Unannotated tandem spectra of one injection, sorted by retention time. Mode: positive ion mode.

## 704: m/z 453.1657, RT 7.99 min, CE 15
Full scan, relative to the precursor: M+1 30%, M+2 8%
strong (>30%): 142.9991 184.8863 203.8751 222.8360 243.8669 269.2580 295.1703 303.1400 327.0892 331.1517 400.9175 409.2646 413.2712 439.3274

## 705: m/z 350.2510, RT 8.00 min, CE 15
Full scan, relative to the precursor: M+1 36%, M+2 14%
strong (>30%): 107.0849 115.0549 150.9063 152.8333 181.1914 187.1030 192.0216 205.8698 220.8503 240.1765 264.1741 312.1291 312.6882 333.1817

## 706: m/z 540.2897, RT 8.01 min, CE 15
strong (>30%): 172.1186 193.1100 198.9426 291.0438 305.0208 309.8879 365.2588 365.3047 387.1424 422.9790 423.1191 426.2045 480.1372 523.2189

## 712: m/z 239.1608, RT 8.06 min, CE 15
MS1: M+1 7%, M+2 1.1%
strong (>30%): 144.0430 170.9136 171.0165 179.9356 200.1167 217.1750 232.9677

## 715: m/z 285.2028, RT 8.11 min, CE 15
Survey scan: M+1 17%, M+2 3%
strong (>30%): 117.9606 129.9811 135.1188 142.9234 146.1024 157.8925 178.0758 182.0426 204.0986 204.8514 204.9925 207.2207 220.8713 227.2016

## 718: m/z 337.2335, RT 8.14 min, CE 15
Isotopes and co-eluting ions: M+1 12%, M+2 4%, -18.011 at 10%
strong (>30%): 120.0836 149.9077 337.2313
medium (5-30%): 124.8801 147.0672 180.1007 180.8678 210.9889 236.8356 254.8255 254.8633 273.9023

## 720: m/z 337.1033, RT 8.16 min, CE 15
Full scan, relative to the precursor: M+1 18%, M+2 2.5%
strong (>30%): 259.0234 334.4076 337.1060
medium (5-30%): 113.0940 120.1095 134.9824 155.1433 188.8619 193.0659 210.1370 265.2795 279.2890 307.7447 310.9427

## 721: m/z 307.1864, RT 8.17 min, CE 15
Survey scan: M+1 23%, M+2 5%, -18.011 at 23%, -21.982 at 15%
strong (>30%): 105.0675 109.0495 114.9869 120.9974 128.9192 143.9836 170.9445 184.8853 204.1425 213.1910 214.7800 229.8524 248.9456 307.1887

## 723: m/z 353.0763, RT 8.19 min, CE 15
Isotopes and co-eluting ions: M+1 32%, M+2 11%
strong (>30%): 105.0719 119.0888 123.1658 133.1042 143.0833 147.1167 161.1335 173.0948 193.1219 219.1773 225.1616 247.1645 254.8624 338.2595

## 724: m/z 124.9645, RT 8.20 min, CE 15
strong (>30%): 124.0867

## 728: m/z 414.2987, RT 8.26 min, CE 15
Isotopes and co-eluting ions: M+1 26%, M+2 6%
strong (>30%): 318.0215 396.2182
medium (5-30%): 115.0554 155.0888 193.0509 232.0645 294.2744 300.0489 301.1381 312.8071 329.1700 354.1256 372.2211 396.9389

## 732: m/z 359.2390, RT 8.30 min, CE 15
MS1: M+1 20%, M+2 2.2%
strong (>30%): 359.2387
weak (<5%): 113.8774 161.9901 216.0567 236.7665 245.1005 245.1230 253.8912 260.0763 275.9353 303.2683 311.7988 343.6632 357.1674

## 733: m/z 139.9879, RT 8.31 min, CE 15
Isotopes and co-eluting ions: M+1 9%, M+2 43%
strong (>30%): 100.9588 115.9946 123.0591 124.5400

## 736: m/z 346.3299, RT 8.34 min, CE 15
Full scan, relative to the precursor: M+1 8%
strong (>30%): 129.8820 181.0630 218.0425 289.0550 307.1642 319.1432 338.3701

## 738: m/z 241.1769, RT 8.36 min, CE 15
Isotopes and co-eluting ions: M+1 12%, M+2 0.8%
strong (>30%): 112.1524 116.1522 124.0804 124.8793 143.1201 145.9178 160.9368 163.1158 164.9853 167.1223 167.9245 168.0703 191.0035 216.2174

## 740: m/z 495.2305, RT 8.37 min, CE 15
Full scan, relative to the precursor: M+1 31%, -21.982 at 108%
strong (>30%): 495.2283
medium (5-30%): 100.0752 187.1439 188.9157 234.9031 254.8966 319.1967 353.8534 369.1997 388.8340 441.9567
weak (<5%): 120.9878 214.8433 457.1113

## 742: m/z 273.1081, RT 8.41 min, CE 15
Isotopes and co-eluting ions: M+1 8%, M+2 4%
strong (>30%): 123.0568 132.9719 155.8629 161.9876 162.1250 175.1071 200.1044 223.9532

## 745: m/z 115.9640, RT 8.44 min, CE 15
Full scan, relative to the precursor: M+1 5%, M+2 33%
strong (>30%): 111.1069

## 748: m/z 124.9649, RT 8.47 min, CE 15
strong (>30%): 125.0845

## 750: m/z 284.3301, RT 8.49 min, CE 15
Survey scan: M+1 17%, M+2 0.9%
strong (>30%): 284.3293
medium (5-30%): 214.9915
weak (<5%): 118.9730 127.0111 137.9973 170.8051 174.2195 176.8617 206.7937 245.7203 246.7200 252.0365 257.2625 257.9309

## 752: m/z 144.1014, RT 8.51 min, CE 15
strong (>30%): 103.9549 128.0483 133.0904 144.0992

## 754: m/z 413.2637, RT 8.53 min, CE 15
strong (>30%): 281.7151 297.2747 400.2377 413.2639
medium (5-30%): 211.1443 269.7874 288.8587 296.2676 336.8801 395.3733

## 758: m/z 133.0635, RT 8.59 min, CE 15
strong (>30%): 102.9527 111.0649 126.9598 133.0664

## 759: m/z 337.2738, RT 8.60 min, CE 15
strong (>30%): 144.0816 164.0354 166.0851 206.1112 267.1892 305.2077

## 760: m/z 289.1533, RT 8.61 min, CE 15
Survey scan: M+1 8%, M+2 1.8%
strong (>30%): 123.1149 162.0624 162.1292 166.0964 178.8560 190.0742 196.9679 221.1024 247.0322 270.2362 271.1489 276.1132 289.1574

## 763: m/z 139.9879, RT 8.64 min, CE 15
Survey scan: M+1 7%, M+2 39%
strong (>30%): 100.9558 115.9799 125.6253 130.1679

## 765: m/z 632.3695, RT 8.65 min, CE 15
strong (>30%): 184.0143 219.0325 281.8112 300.9431 341.6686 385.6950 408.8338 442.7967 443.0977 503.6725 532.8799 565.8201 590.4066 604.5627

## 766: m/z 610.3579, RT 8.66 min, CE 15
strong (>30%): 142.0156 223.0810 250.9652 263.8648 340.8490 350.1664 416.3244 452.6955 457.1714 506.4240 509.2370 565.2059 594.8541 603.3284

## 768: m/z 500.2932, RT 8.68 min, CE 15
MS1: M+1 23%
strong (>30%): 500.2934
medium (5-30%): 481.2070
weak (<5%): 102.8919 122.0623 241.9458 263.9500 273.1313 274.9008 312.3395 352.2610 366.4123 403.1617 445.0863 494.1221

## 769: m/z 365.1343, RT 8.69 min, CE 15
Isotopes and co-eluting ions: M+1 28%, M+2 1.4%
strong (>30%): 362.3898 365.1357
medium (5-30%): 319.3190
weak (<5%): 146.0599 150.0553 219.9088 228.1358 235.7971 239.7549 257.9727 267.0639 324.3291 328.1507 331.0312

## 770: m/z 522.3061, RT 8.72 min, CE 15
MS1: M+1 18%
strong (>30%): 139.0074 184.8919 240.2290 258.8907 270.9720 315.1732 351.1452 368.1379 379.1809 397.1214 434.7397 501.2562 519.9996 522.3021

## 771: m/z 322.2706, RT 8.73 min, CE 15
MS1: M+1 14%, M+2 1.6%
strong (>30%): 107.0843 112.9700 142.9626 156.9753 186.2215 192.8716 203.1424 243.8861 255.2849 256.0725 257.1418 297.0958 304.1705 322.2664

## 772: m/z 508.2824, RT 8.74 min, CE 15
strong (>30%): 162.9431 162.9932 166.0850 184.8884 195.0698 229.1442 281.9274 290.9587 325.2630 325.8210 335.1850 359.3281 382.3131 404.2263

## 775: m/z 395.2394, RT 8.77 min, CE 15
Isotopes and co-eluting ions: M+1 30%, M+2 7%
strong (>30%): 237.1106 349.2289 349.2356 350.2444 395.2377
medium (5-30%): 107.0877 114.9884 154.9689 200.8918 284.9070 304.2191 304.3797 349.2437 351.1991

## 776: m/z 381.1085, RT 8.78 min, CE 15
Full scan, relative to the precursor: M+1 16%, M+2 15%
strong (>30%): 101.0606 136.0625 143.0879 164.8678 170.8306 172.9367 192.0106 197.0029 197.0615 261.2365 269.2662 311.0741 343.2196 349.2177

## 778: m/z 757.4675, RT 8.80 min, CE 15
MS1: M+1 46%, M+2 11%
strong (>30%): 153.2020 181.9592 262.8610 376.7658 378.0195 401.7693 463.0446 530.7659 531.1954 549.7577 553.0208 575.8101 589.8154 748.9671

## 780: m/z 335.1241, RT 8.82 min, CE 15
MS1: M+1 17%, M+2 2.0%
strong (>30%): 335.1239
medium (5-30%): 100.9288 153.9960 162.0550 171.1579 174.8163 199.9745 263.9810 273.1706 285.8170 289.9144 325.3734
weak (<5%): 115.1562 229.0822

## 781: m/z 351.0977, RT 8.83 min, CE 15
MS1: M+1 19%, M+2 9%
strong (>30%): 131.0813 133.8339 180.8719 205.9900 216.8333 230.1375 251.2460 267.1550 272.1410 277.9141 290.7666 304.7061 339.3658 340.1190

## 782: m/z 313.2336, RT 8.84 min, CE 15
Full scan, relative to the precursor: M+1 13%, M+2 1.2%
strong (>30%): 145.0957 149.0220 157.0684 313.2301
medium (5-30%): 127.8845 134.0797 167.0844 189.1029 197.0492 214.9992 285.1263 303.1327

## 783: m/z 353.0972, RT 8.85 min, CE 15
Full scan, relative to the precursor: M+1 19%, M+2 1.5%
strong (>30%): 185.1315 186.1240 218.8396 229.0493 253.0807 253.9867 280.1452 311.2937
medium (5-30%): 122.8810 137.8752 171.0821 222.1201 228.0468 253.1223

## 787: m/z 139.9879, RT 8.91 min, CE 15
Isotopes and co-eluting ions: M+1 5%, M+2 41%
strong (>30%): 107.8076

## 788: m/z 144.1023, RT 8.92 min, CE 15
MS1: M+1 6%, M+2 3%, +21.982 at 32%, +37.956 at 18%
strong (>30%): 101.3229 139.7074 144.1046
medium (5-30%): 137.9690

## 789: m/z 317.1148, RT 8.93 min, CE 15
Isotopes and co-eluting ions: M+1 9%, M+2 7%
strong (>30%): 122.9739 150.9724 178.9635 198.9689 202.0040 206.0670 215.0557 219.1691 219.9905 275.1944 299.2772 317.1126
medium (5-30%): 148.0493

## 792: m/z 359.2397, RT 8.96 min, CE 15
strong (>30%): 115.0823 117.0561 144.0932 145.9546 161.1215 238.7336 245.0910 268.8908 289.3541 296.2927 314.1432 324.9643 336.3492 340.2390

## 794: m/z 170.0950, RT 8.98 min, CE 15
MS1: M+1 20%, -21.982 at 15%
strong (>30%): 128.0620 144.8698 154.0595 170.0956

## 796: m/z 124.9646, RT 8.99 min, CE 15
strong (>30%): 107.3522

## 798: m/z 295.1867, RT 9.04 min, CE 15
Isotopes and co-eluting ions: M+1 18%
strong (>30%): 109.0999 118.0632 119.0877 134.9945 143.8812 169.0823 191.8914 203.1298 213.1112 248.9834 253.0490

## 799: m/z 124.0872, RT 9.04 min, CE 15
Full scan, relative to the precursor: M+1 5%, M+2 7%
strong (>30%): 124.0916

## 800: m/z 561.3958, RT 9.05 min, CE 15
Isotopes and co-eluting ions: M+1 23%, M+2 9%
strong (>30%): 561.3960
medium (5-30%): 184.8880 192.9728 235.1678 285.7986 287.1080 362.8233 380.7784 428.7910 476.1646 483.0591 517.1909 520.4173 537.2057

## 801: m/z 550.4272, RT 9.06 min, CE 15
strong (>30%): 107.0143 121.0156 124.1103 143.0071 177.0712 227.2029 287.1501 346.7822 353.2913 356.8165 398.2332 401.3206 418.3346 470.1508

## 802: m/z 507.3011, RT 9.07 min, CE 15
strong (>30%): 101.0392 112.9895 118.9967 130.0336 151.0224 173.0443 192.0641 227.2025 251.8544 302.2296 339.1364 369.1114 376.7581 376.7675

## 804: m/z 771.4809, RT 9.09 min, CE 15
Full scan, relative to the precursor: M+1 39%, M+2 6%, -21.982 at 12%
strong (>30%): 771.4800
medium (5-30%): 495.8969
weak (<5%): 124.9966 141.9297 175.1105 356.2757 371.8416 381.4655 384.2051 419.9220 602.8627 685.3740 738.0808 759.2390

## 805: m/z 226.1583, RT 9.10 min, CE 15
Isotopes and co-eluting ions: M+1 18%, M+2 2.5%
strong (>30%): 226.1595
medium (5-30%): 106.0652 107.0731 131.1422 134.0969 149.1312 153.0680 169.1941 170.0689 170.0960 185.0936 189.1278 205.0533 211.0524

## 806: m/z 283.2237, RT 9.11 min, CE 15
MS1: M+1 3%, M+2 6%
strong (>30%): 106.0410 112.9593 119.0709 119.0841 135.0974 144.0655 168.0825 177.1623 194.8676 215.0548 240.2287 263.2157 278.9158 283.2261

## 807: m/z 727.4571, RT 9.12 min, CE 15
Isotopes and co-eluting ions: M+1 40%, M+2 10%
strong (>30%): 727.4568
weak (<5%): 203.0526 243.1182 384.9122 408.7536 493.9585 531.1845 600.7838 647.9399 653.3472 658.6647 662.2527 698.7426 705.5250

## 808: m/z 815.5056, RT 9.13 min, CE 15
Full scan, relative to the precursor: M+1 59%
strong (>30%): 815.5107
medium (5-30%): 200.8605 242.9244 335.9923 351.8371 357.2161 410.9727 474.7267 480.6729 642.6627 758.7498 772.7624 779.7770 785.4080

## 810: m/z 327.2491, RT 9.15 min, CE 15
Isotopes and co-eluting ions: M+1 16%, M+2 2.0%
strong (>30%): 327.2490
medium (5-30%): 110.1450 123.9221 124.1043 139.8419 199.8756 202.9753 204.8259 216.0996 230.8884 254.9978 268.2689 289.1696 291.8004

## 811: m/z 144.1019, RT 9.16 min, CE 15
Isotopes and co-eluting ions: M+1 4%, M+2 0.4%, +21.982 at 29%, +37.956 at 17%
strong (>30%): 128.0446 144.0997
medium (5-30%): 113.8857 123.0015

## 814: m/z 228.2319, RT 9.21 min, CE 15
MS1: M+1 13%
strong (>30%): 116.0498 118.0371 132.0834 134.0978 150.0855 157.0890 157.1011 175.1221 183.0898 200.1105 212.0889 213.0867 213.1390

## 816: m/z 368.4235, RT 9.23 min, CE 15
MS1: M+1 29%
strong (>30%): 368.4239
weak (<5%): 106.1023 131.8415 133.1006 148.1217 185.9260 195.9800 244.8440 304.1181 306.0533 308.2617 342.0267 342.8737 345.1320

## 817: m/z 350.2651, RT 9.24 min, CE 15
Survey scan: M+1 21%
strong (>30%): 128.9838 148.0862 162.0753 179.7896 180.9014 184.1136 185.1237 194.1912 208.1233 231.0752 247.7199 295.1717 305.0203 341.1317

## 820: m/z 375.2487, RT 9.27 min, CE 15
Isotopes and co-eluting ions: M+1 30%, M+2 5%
strong (>30%): 375.2503
medium (5-30%): 180.9072 184.8898 214.0726 233.0804 234.8307 273.1687 288.1206 302.1803 320.1042 326.3411 329.1212

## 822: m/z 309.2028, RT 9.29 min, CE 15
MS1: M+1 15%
strong (>30%): 122.0912 127.0509 129.9038 132.9016 135.0427 156.0430 168.0744 174.0349 176.1017 183.8884 228.8147 236.9700 277.3385 280.9334

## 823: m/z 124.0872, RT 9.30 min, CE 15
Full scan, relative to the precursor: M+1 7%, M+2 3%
strong (>30%): 124.0894

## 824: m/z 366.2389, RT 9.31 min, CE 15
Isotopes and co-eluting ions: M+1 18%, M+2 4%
strong (>30%): 129.9112 145.1030 147.1185 161.1331 169.0529 196.0871 207.9269 209.1747 211.0712 215.1762 272.2412 311.1206 329.6565 352.2846

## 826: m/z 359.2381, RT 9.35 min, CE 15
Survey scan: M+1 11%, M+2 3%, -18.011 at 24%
strong (>30%): 359.2385
medium (5-30%): 105.0692 342.1179 343.1702
weak (<5%): 144.1357 184.8854 185.8898 224.0286 240.3034 250.1232 260.1027 272.2375

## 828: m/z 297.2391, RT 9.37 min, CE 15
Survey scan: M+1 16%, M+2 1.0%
strong (>30%): 297.2375
medium (5-30%): 109.0999 115.8932 115.8999 159.1157 160.0848 195.7912 215.8865 239.9190 245.2339 245.7563 250.8652 261.1101 293.0675

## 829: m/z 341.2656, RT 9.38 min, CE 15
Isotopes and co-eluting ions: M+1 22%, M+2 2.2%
strong (>30%): 341.2659
medium (5-30%): 154.9699 187.1080 212.0821 224.1190 228.0766 242.1298 283.2647 299.1002 308.9731 325.1765
weak (<5%): 241.8438 257.1925 296.9205

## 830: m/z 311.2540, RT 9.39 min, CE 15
strong (>30%): 124.0470 133.0763 136.9237 139.9908 143.0470 158.9171 159.1185 184.8891 186.1178 241.9424 242.1022 244.9879 253.1115 311.2551

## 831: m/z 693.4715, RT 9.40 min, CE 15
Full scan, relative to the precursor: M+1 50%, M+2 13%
strong (>30%): 693.4779
medium (5-30%): 176.0401 182.8912 226.0805 264.9133 270.9836 338.8346 363.6755 464.8265 499.2446 515.2119 542.2559 597.4958 623.2765

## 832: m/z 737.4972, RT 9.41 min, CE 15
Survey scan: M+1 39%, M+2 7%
strong (>30%): 107.0848 200.8597 207.0348 255.2318 362.9295 368.9314 373.7705 446.7212 482.8611 490.8456 518.2844 595.3189 648.0497 656.6815

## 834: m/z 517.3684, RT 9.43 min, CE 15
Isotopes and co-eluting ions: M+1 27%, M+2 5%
strong (>30%): 517.3685
weak (<5%): 512.7767

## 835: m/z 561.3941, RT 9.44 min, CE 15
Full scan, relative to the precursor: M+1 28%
strong (>30%): 561.3939
medium (5-30%): 281.2910 281.2964 282.2770
weak (<5%): 184.8885 238.8793 275.1671 282.2925 282.2990 407.4037 416.6697 489.4427 503.3104 521.5172

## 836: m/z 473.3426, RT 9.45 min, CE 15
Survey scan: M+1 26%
strong (>30%): 473.3425
weak (<5%): 461.1182

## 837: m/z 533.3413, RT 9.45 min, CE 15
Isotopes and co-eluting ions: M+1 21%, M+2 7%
strong (>30%): 147.0640 166.0412 180.9072 203.9329 205.1184 210.8966 281.0551 284.8488 352.8314 400.3202 415.0255 417.3204 426.7611 533.3452

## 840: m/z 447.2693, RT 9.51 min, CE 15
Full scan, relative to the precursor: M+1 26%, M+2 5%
strong (>30%): 447.2704
medium (5-30%): 235.0806 311.1287 313.0849 396.8652 408.3819
weak (<5%): 100.9690 106.9522 135.0564 198.8692 276.1642 286.0759 358.2744 389.2630

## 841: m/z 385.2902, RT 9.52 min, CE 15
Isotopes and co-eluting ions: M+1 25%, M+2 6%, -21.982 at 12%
strong (>30%): 385.2900
medium (5-30%): 123.0158 142.9628 149.1189 170.9416 180.9029 184.8885 198.9591 219.0483 291.1344 321.0027 345.1306 368.1676 383.0681

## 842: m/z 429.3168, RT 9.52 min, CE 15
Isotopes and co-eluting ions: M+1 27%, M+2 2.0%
strong (>30%): 429.3175
medium (5-30%): 138.0047 147.0631 200.8595 222.0355 255.1155 281.1820 311.1165 311.2920 311.2980 312.2972 315.1230 323.0843 365.1012

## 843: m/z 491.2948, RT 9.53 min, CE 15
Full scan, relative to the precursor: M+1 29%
strong (>30%): 491.2983
medium (5-30%): 144.0872 164.9324 202.8878 245.0391 274.1635 338.1174 346.7899 355.1754 379.0068 427.7873 429.9687 449.3564 473.3190

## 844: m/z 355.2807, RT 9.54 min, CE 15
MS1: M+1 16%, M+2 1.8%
strong (>30%): 355.2802
medium (5-30%): 146.0725 151.1085 152.9256 161.0226 176.9810 186.9099 241.0661 267.1035 285.1410 286.8467 295.1930 315.2330 340.3539

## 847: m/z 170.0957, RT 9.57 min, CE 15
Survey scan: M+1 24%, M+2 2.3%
strong (>30%): 113.0695 152.0605 153.0682 168.0806 170.0945
medium (5-30%): 118.0615 130.0613 132.0802 144.0571 144.0808 150.1430 152.0714 155.0700 160.1484

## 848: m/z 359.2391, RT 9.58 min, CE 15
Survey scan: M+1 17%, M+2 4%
strong (>30%): 359.2380
medium (5-30%): 156.0806 269.0808 276.0897 292.1442 292.9049
weak (<5%): 126.9737 168.8910 184.8857 232.1040 250.9541 288.7103 310.1416 321.1609

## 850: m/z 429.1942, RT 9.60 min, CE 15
strong (>30%): 158.0287 196.8703 209.0707 224.8766 248.7673 283.2616 311.2949 311.3010 311.3133 315.1945 369.1523 376.7509 414.9303 429.1908

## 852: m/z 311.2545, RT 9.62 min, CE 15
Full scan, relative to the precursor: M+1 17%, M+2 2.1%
strong (>30%): 311.2547
medium (5-30%): 115.0479 164.1673 168.8044 173.0298 193.0252 216.7656 234.0793 254.1367 254.7530 260.1199 269.8553 285.7508 298.8048

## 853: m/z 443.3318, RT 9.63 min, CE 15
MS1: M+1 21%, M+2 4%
strong (>30%): 443.3327
weak (<5%): 187.1279 211.0332 214.1625 261.7056 276.7184 303.1493 309.0883 330.0392 337.4042 407.2775 410.1977 416.6637 434.2723

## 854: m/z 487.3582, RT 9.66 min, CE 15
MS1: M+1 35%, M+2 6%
strong (>30%): 487.3572
medium (5-30%): 128.9548 198.8652 217.8351 224.0252 227.1007 268.1030 442.3415 445.2984
weak (<5%): 200.8943 218.8351 348.0302 352.7996 429.2086

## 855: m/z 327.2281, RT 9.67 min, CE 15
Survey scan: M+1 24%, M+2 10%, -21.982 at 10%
strong (>30%): 117.9612 118.0651 144.0833 165.1130 166.0768 176.1185 191.0293 200.1082 204.8492 210.0787 219.8852 222.1384 244.1163 300.1539

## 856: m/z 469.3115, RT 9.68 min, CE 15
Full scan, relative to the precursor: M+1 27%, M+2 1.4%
strong (>30%): 469.3112
medium (5-30%): 200.9494 227.0276 230.0342 248.1037 274.7903 290.1966 297.0898 297.2388 353.2414 356.8992 375.1907 390.4042 398.2883

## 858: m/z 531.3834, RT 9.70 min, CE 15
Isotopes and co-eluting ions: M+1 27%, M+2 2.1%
strong (>30%): 531.3836
weak (<5%): 116.9366 200.8595 258.9745 328.1073 341.2215 356.7109 434.6723 442.0158 459.5615 466.9534 482.3885 498.1708 511.3619

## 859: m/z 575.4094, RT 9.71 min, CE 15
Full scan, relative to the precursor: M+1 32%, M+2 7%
strong (>30%): 575.4098
medium (5-30%): 347.3092
weak (<5%): 122.9258 123.9287 148.1809 184.8885 293.0850 311.2592 341.0185 360.1427 439.1249 451.9455 537.4122 538.8618

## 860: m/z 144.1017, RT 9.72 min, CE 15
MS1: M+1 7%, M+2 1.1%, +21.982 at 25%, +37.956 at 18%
strong (>30%): 144.1003
medium (5-30%): 103.9580 105.9548 115.0526 133.0891

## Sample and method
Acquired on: Waters SYNAPT G2-S
